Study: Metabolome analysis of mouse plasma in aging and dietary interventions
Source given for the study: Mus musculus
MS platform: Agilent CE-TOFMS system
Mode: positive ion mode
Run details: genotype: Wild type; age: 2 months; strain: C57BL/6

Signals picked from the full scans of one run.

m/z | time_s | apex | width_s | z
116.996 | 798 | 4.7e3 | 5 | -
66.757 | 798 | 4.3e3 | 6 | -
267.228 | 798 | 2.6e3 | 15 | -
135.024 | 798 | 3.3e3 | 7 | -
162.991 | 799 | 4.4e3 | 7 | -
64.020 | 799 | 2.7e3 | 7 | -
457.353 | 799 | 2.7e3 | 11 | -
66.809 | 800 | 3.8e3 | 5 | -
66.907 | 800 | 3.5e3 | 7 | -
76.044 | 800 | 2.3e3 | 16 | -
369.295 | 800 | 4.4e3 | 3 | -
117.009 | 801 | 2.8e3 | 5 | -
377.330 | 804 | 3.0e3 | 31 | 1
129.029 | 804 | 7.5e3 | 29 | -
369.302 | 804 | 4.2e3 | 7 | -
457.346 | 805 | 3.3e3 | 4 | -
165.015 | 806 | 2.7e3 | 60 | -
135.028 | 806 | 3.3e3 | 27 | -
64.914 | 806 | 2.3e3 | 5 | -
162.991 | 807 | 3.9e3 | 6 | -
97.171 | 807 | 3.8e3 | 8 | -
84.961 | 807 | 3.3e3 | 103 | -
153.031 | 808 | 6.7e3 | 14 | -
66.983 | 808 | 3.1e3 | 6 | -
83.149 | 808 | 2.6e3 | 13 | -
138.582 | 808 | 4.5e3 | 4 | -
64.016 | 808 | 3.0e3 | 30 | -
129.033 | 809 | 6.4e3 | 5 | -
93.051 | 809 | 4.3e3 | 15 | -
66.898 | 810 | 3.4e3 | 7 | -
67.456 | 812 | 2.3e3 | 4 | -
64.942 | 814 | 2.5e3 | 5 | -
66.230 | 814 | 8.0e3 | 9 | -
68.020 | 814 | 4.2e3 | 34 | -
64.019 | 816 | 2.9e3 | 5 | -
297.239 | 816 | 2.6e3 | 3 | -
385.299 | 816 | 2.2e3 | 8 | 1
66.484 | 818 | 5.3e3 | 4 | -
107.073 | 818 | 3.2e3 | 5 | -
68.022 | 819 | 3.8e3 | 5 | -
